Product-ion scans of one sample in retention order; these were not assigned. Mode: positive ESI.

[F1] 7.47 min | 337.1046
mz	Intensity
337.104	100
335.256	8
321.080	8
315.103	12
314.915	19
314.372	8
312.935	13
311.125	9
300.897	4
297.905	12
294.915	12
290.894	6
288.964	7
288.029	7
284.908	9
272.887	9
266.960	8
243.059	12
243.022	6
231.932	10
159.112	6
153.070	7
140.997	6
125.020	9
120.088	8
117.997	7

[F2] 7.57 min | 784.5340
mz	Intensity
784.532	100
782.440	6
782.090	9
781.434	12
757.058	10
756.525	6
714.238	10
712.088	6
697.986	6
695.359	7
662.370	7
584.259	9
573.684	7
571.699	6
558.353	9
550.326	7
545.953	8
539.273	6
530.371	11
505.335	6
473.751	6
473.290	9
442.301	8
439.289	6
408.344	10
374.235	6
332.202	7
327.156	6
298.216	19
267.244	14
261.163	14
233.162	10
219.120	6
199.179	6
185.132	6
157.136	6

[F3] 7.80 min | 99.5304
mz	Intensity
97.027	100
88.022	38
80.968	16

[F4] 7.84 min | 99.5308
mz	Intensity
98.010	26
97.028	100
88.024	35
88.003	26
87.004	25

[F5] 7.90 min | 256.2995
mz	Intensity
256.303	65
253.945	41
252.948	24
250.913	29
244.074	16
243.067	24
239.234	18
235.933	11
234.941	53
232.926	26
230.919	15
230.012	20
229.047	100
227.060	31
224.936	31
223.035	19
217.083	17
217.048	15
216.930	16
214.985	19
213.093	15
205.051	16
201.053	19
199.169	19
191.936	20
189.053	15
185.927	15
185.066	15
183.898	14
173.061	15
170.965	22
159.040	14
149.061	21
97.061	24

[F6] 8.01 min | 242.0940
mz	Intensity
240.080	12
235.102	6
233.089	19
233.044	8
228.083	13
222.080	7
221.781	6
219.079	100
219.039	9
218.035	7
214.076	9
213.076	8
210.252	8
210.073	97
207.116	5
203.180	6
201.065	29
200.080	6
195.079	6
194.069	6
189.053	15
186.057	7
182.045	12
178.052	7
177.045	15
174.971	6
173.033	6
172.035	6
168.046	8
159.036	6
154.939	6
140.964	8
131.049	8
125.003	7
116.972	7

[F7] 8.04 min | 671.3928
mz	Intensity
622.966	3
591.043	4
586.774	4
583.845	4
576.027	4
575.744	4
564.746	3
558.125	3
459.781	4
430.331	4
412.945	3
374.160	3
350.144	16
350.103	3
349.138	100
349.058	4
347.238	4
346.244	30
346.191	4
345.239	85
343.196	3
327.151	5
309.036	3
253.136	4
245.180	5
243.169	17
125.058	14
108.090	3
81.068	4
81.030	5

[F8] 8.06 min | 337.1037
mz	Intensity
337.105	100
335.014	3
334.923	14
332.223	4
330.064	3
325.098	7
321.995	7
319.230	4
317.779	4
316.029	8
310.906	4
308.912	5
308.880	6
306.099	6
296.316	6
294.926	5
294.681	5
291.151	3
288.073	10
276.916	3
272.889	4
267.054	5
264.156	6
243.096	5
165.062	3
161.084	7
113.128	7
98.981	3

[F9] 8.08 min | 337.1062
mz	Intensity
337.108	100
330.925	9
330.892	11
324.116	8
320.893	10
318.795	10
316.096	8
308.891	8
306.116	4
305.183	10
304.149	7
303.061	6
303.026	10
301.003	9
297.899	12
295.683	10
295.297	7
293.902	11
290.901	12
282.065	6
281.098	6
281.067	4
279.058	8
272.891	10
270.892	6
268.009	8
261.894	8
255.050	10
245.091	14
243.867	12
228.146	7
187.090	8

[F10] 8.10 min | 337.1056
mz	Intensity
337.105	100
333.078	6
331.204	4
330.915	2
323.991	4
317.157	3
314.926	6
314.163	4
313.000	4
311.810	7
308.904	9
308.863	5
308.093	9
307.899	6
307.091	4
305.964	10
305.914	5
305.883	7
296.049	4
294.086	4
290.890	4
278.082	7
276.866	5
260.093	5
252.913	6
250.945	5
214.062	5
212.913	3
188.960	4
152.961	5
132.955	3

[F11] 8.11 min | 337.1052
mz	Intensity
337.105	100
335.250	8
334.372	3
332.129	5
331.211	6
329.108	11
326.959	6
316.890	5
315.109	10
312.900	5
310.905	3
308.906	8
301.880	3
300.860	6
293.680	8
292.914	6
291.897	5
291.192	8
290.892	6
281.920	5
276.896	5
275.022	5
252.913	8
248.078	3
229.038	4
205.047	5
198.930	4
188.858	4
158.927	6
145.104	3
91.051	5

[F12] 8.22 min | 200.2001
mz	Intensity
200.203	100
194.044	7
188.975	3
185.047	15
183.045	3
178.109	8
176.989	9
175.972	14
175.954	6
174.971	7
165.026	5
158.963	11
153.943	4
148.126	6
106.993	7
98.103	6

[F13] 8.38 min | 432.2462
mz	Intensity
432.244	100
391.866	15
389.180	13
387.953	13
385.184	18
377.769	14
376.376	10
367.176	30
365.148	12
350.165	13
349.847	12
349.342	11
349.149	19
344.966	13
323.850	11
293.131	22
290.147	11
287.111	9
285.105	10
279.102	14
276.926	9
273.110	14
269.097	10
253.917	12
247.020	11
241.215	11
239.230	9
225.071	9
212.917	11
187.100	10
175.090	10
159.111	11
154.984	11
143.047	10
118.000	12
95.083	12

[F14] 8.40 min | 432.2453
mz	Intensity
432.246	100
430.226	7
429.329	13
427.019	7
421.227	24
408.870	14
396.992	8
390.852	7
386.201	8
385.191	16
369.201	7
367.192	9
358.026	7
357.437	8
354.800	9
353.379	10
351.869	7
348.170	8
347.171	8
335.195	11
328.885	12
318.963	8
310.916	10
293.108	7
285.111	8
266.956	10
241.130	10
229.074	11
224.077	14
201.102	8
179.006	12
173.079	8
155.082	7
152.979	7
149.058	7
90.973	7

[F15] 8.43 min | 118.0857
mz	Intensity
118.122	20
118.086	100
117.957	3

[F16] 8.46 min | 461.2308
mz	Intensity
461.231	100
443.846	4
417.652	4
405.191	4
400.132	5
399.350	6
397.356	4
374.219	5
363.790	6
324.885	4
322.119	8
321.169	4
312.904	4
299.119	17
296.900	4
281.104	9
271.079	5
268.090	10
263.875	4
263.098	5
245.221	4
243.208	4
241.086	5
227.084	4
207.138	6
201.068	4
186.913	4
171.051	5
171.030	4
167.042	5
161.011	5
159.066	6
133.102	5
91.027	5
83.083	4
81.069	4

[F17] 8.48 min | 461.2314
mz	Intensity
461.230	100
434.527	11
416.962	7
403.816	7
371.385	6
363.249	6
349.162	6
336.683	6
335.260	7
335.184	9
331.111	24
322.120	17
313.115	6
311.879	6
310.916	6
309.036	7
308.889	8
308.362	6
308.091	6
300.921	6
299.114	29
285.098	10
281.108	9
250.096	13
219.086	6
213.078	6
170.994	10
169.070	6
165.091	7
149.137	8
136.972	7
128.922	6
121.100	6
119.096	9
91.037	18
87.042	7

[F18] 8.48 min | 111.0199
mz	Intensity
111.019	25
109.031	32
106.014	77
101.010	19
99.016	32
97.996	24
97.009	100
95.981	11
94.035	44
89.000	24
87.998	20
87.002	96
79.019	22
77.999	27

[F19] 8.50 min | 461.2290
mz	Intensity
461.228	100
458.224	10
449.158	8
442.700	9
428.737	7
418.993	8
417.465	8
414.116	7
399.859	7
391.313	7
389.908	8
388.879	8
380.197	8
377.070	9
373.372	7
335.197	9
335.027	7
331.122	41
329.198	7
324.905	9
322.119	25
317.174	12
308.296	7
300.120	14
299.118	25
289.200	7
241.097	11
213.078	9
195.154	7
183.037	7
153.025	7
127.039	11
114.995	7
105.068	7
97.028	7
85.028	7

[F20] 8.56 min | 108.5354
mz	Intensity
106.034	88
96.007	75
87.002	62
86.008	100

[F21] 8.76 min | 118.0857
mz	Intensity
118.085	100
112.955	6

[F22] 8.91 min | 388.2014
mz	Intensity
388.200	100
379.186	17
373.195	10
366.978	10
359.859	15
357.180	10
354.692	23
346.241	18
346.211	14
346.113	12
338.891	12
336.887	14
335.187	12
333.161	10
330.387	18
317.171	11
301.031	10
297.891	11
297.098	29
285.174	10
285.105	19
279.086	21
270.917	11
248.977	10
242.213	16
241.213	34
229.088	15
223.149	12
183.066	10
158.988	10
149.121	10
137.133	11
109.065	10
95.084	10
83.041	10
81.068	10

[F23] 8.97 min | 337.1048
mz	Intensity
337.105	100
335.189	21
333.843	5
327.163	4
322.204	4
317.173	9
308.914	10
308.221	4
307.133	6
304.079	6
300.835	5
297.134	5
281.080	4
269.914	4
266.210	6
265.067	6
262.051	5
254.741	5
245.042	6
244.122	5
229.091	6
227.015	3
225.042	8
223.026	10
203.052	4
193.203	6
191.014	4
189.009	10
182.993	6
176.984	6
157.019	4
142.981	5
134.939	5
121.089	7
85.100	4
80.946	3

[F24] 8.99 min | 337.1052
mz	Intensity
337.106	100
335.189	10
335.155	4
335.096	7
334.787	5
332.217	6
321.177	8
319.755	11
317.176	10
309.902	6
308.088	7
306.043	6
305.182	6
303.178	3
295.097	4
294.875	6
293.101	6
288.968	8
279.212	5
268.154	5
234.974	5
229.084	5
225.072	8
211.079	9
211.031	6
197.051	4
124.153	4
118.001	8

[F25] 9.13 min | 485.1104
mz	Intensity
485.117	100
459.242	5
440.937	7
433.362	5
432.243	8
429.706	5
428.862	5
419.176	7
407.196	11
399.046	5
388.910	8
380.189	8
375.868	8
370.892	4
368.862	8
357.337	6
350.888	6
319.114	7
315.104	6
312.773	7
307.943	9
295.318	4
269.915	6
268.911	4
243.070	4
227.054	10
215.084	7
211.039	5
203.116	4
176.907	5
169.023	7
159.114	4
144.095	5
137.128	5
93.069	5
91.035	6

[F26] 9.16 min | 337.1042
mz	Intensity
335.216	60
329.730	28
326.924	65
321.215	83
319.272	50
319.197	50
312.915	53
306.883	60
306.849	32
293.133	47
293.062	90
284.090	62
280.890	53
272.893	30
259.173	28
230.929	38
230.093	53
227.065	83
213.052	75
211.983	38
208.906	62
207.007	60
192.021	55
167.200	87
157.078	100
107.050	40

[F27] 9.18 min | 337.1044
mz	Intensity
337.104	100
335.164	6
335.082	4
333.896	6
333.081	9
329.105	5
328.336	12
319.893	7
316.677	7
315.229	9
310.899	9
308.899	15
306.849	9
305.078	7
302.161	6
296.153	10
291.945	10
288.872	8
286.927	5
281.951	5
260.911	18
247.063	7
243.096	6
234.016	9
231.953	9
220.909	10
205.003	13
171.105	7

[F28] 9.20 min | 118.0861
mz	Intensity
118.124	12
118.086	100
118.053	9
117.959	18
116.972	5

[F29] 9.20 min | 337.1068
mz	Intensity
335.218	49
333.085	61
331.216	39
324.154	63
320.883	66
315.927	100
314.905	39
308.917	44
306.902	29
306.171	63
293.902	49
293.127	46
286.933	46
281.077	66
254.880	37
251.890	44
200.982	61
179.026	44
170.154	41
154.023	83
151.940	44
127.149	71

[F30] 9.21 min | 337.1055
mz	Intensity
337.107	100
309.165	18
308.902	11
278.887	6
258.867	5
254.892	7
229.082	10
207.224	5
204.932	7
197.867	8
123.112	9

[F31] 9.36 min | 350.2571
mz	Intensity
350.260	100
338.719	6
332.295	4
332.217	4
331.283	11
331.211	19
329.880	7
328.728	5
327.836	3
322.979	3
316.180	10
313.275	17
313.204	8
305.898	3
296.193	3
287.113	3
271.148	2
260.082	4
257.247	3
241.895	4
241.049	4
240.242	9
239.233	14
239.147	6
233.143	6
231.139	5
223.046	11
154.006	4
149.012	12
132.986	3
131.001	8
124.106	4
109.091	3
83.084	4
81.068	7

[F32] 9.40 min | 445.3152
mz	Intensity
442.762	5
433.095	5
428.317	6
428.287	4
427.301	15
421.832	6
412.472	5
402.829	4
396.943	6
380.901	4
372.353	9
367.848	5
366.421	4
365.794	6
364.835	4
360.266	4
358.844	4
340.985	5
337.913	5
329.886	5
327.842	4
323.888	5
322.102	4
270.114	5
264.882	4
245.143	6
243.223	4
242.213	15
241.218	100
232.926	4
222.080	4
187.098	8
183.173	10
134.058	5
109.103	6
90.976	5

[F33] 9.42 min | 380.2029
mz	Intensity
380.206	100
376.236	6
374.890	9
364.230	5
363.254	6
359.861	6
356.877	8
352.403	10
349.707	6
338.879	7
335.180	10
330.883	8
313.134	14
301.122	5
300.120	14
300.091	7
299.358	6
299.118	40
290.892	7
282.103	5
281.106	21
281.045	10
269.102	5
263.092	10
257.081	5
257.046	7
255.088	7
245.055	5
227.095	6
207.137	7
203.039	6
158.993	7
135.113	7
127.037	11
93.068	7
85.018	7

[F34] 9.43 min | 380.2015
mz	Intensity
380.204	100
376.886	4
358.097	4
317.174	7
313.143	13
309.943	4
308.905	10
303.107	8
300.123	8
299.170	4
299.114	36
285.102	4
282.104	11
281.263	4
281.107	25
269.106	4
263.097	4
257.082	6
255.128	4
246.075	4
245.087	3
241.113	3
236.080	3
227.100	4
208.084	6
207.136	5
177.093	3
172.028	3
171.032	3
146.048	4
144.990	6
131.952	4
117.094	4
96.095	6
95.082	4
91.039	7

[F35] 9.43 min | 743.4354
mz	Intensity
743.431	100
741.377	2
740.453	2
739.800	2
705.358	2
683.555	2
663.036	2
659.090	2
632.765	2
629.741	2
604.673	2
581.379	3
579.774	2
561.410	2
548.259	2
543.401	3
538.744	2
527.503	2
525.882	3
520.788	2
520.306	3
520.172	2
519.278	3
519.200	2
465.210	7
439.145	2
365.153	2
337.263	2
328.184	2
297.136	2
268.265	2
262.229	2
259.205	2
170.121	2
159.135	2
147.121	3

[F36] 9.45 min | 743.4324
mz	Intensity
743.433	100
741.311	2
740.477	3
665.754	1
639.687	2
626.158	2
614.725	1
599.495	2
596.266	2
578.224	1
562.395	1
561.805	1
543.391	2
542.339	1
541.225	1
540.749	2
536.570	1
519.296	7
513.030	2
506.946	2
481.358	1
479.947	2
466.206	3
465.208	5
464.724	1
382.838	2
380.212	1
338.266	2
336.259	2
335.214	1
283.171	2
259.078	3
243.086	2
237.175	2
172.121	3
79.054	1

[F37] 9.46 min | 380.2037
mz	Intensity
380.205	100
369.383	5
367.880	5
360.871	5
351.963	4
351.357	4
338.196	4
338.010	4
335.251	11
335.189	15
333.874	4
327.786	5
326.852	6
321.877	6
320.689	4
319.689	4
317.180	6
313.141	18
312.049	4
311.912	6
308.910	5
299.117	46
298.894	4
281.104	10
257.075	10
241.047	4
238.120	5
234.161	4
225.076	6
179.044	7
168.904	4
161.133	5
157.018	4
155.063	4
151.009	6
147.031	4

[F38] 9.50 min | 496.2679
mz	Intensity
489.753	6
488.767	17
488.272	17
487.762	54
487.262	100
487.160	7
473.328	7
472.837	7
442.818	10
412.462	8
394.332	8
388.266	9
386.934	7
385.814	6
373.203	6
351.188	13
349.664	8
349.160	7
347.132	11
339.398	11
336.170	6
335.186	17
333.174	24
322.731	8
313.144	6
278.921	6
270.884	7
267.136	6
247.201	7
241.937	9
222.082	7
177.007	15
135.109	8
133.104	7
99.042	7
85.027	8

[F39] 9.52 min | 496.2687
mz	Intensity
496.270	24
489.741	8
488.767	10
488.269	36
487.769	98
487.264	100
487.210	14
487.161	8
463.819	9
454.858	8
454.742	11
372.141	9
351.184	12
349.179	10
349.158	10
348.145	8
335.260	21
335.190	12
335.122	7
333.179	41
320.879	12
317.180	10
279.054	8
279.036	8
277.137	8
268.269	7
267.107	8
247.085	7
220.055	8
210.123	8
185.012	8
161.132	11
147.109	7
127.035	10
91.041	15
81.067	11

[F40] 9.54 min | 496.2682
mz	Intensity
496.266	7
493.277	5
488.263	19
487.764	37
487.721	19
487.266	100
487.213	5
476.385	5
475.113	5
470.901	5
414.795	5
406.823	5
406.235	5
351.177	6
349.156	7
348.153	5
336.873	5
335.261	5
335.190	18
333.168	6
333.067	6
332.203	5
331.882	5
321.048	7
317.174	12
313.290	5
300.913	5
267.187	5
259.204	6
234.097	5
225.081	5
204.104	5
171.109	5
136.931	5
133.102	6
95.074	4

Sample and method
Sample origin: Citrus sinensis
Acquired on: maXis 4G
Study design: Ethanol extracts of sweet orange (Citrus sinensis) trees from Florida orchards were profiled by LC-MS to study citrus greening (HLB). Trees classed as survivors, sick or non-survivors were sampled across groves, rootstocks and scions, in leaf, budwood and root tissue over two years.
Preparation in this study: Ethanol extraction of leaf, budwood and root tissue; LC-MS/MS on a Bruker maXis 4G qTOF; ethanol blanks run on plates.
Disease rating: 5
Health: Sick
Extract: ethanol
Genotype: rootstock Swingle
Material: Leaf
Strain: Hamlin scion
Setting: orchard grove
Title: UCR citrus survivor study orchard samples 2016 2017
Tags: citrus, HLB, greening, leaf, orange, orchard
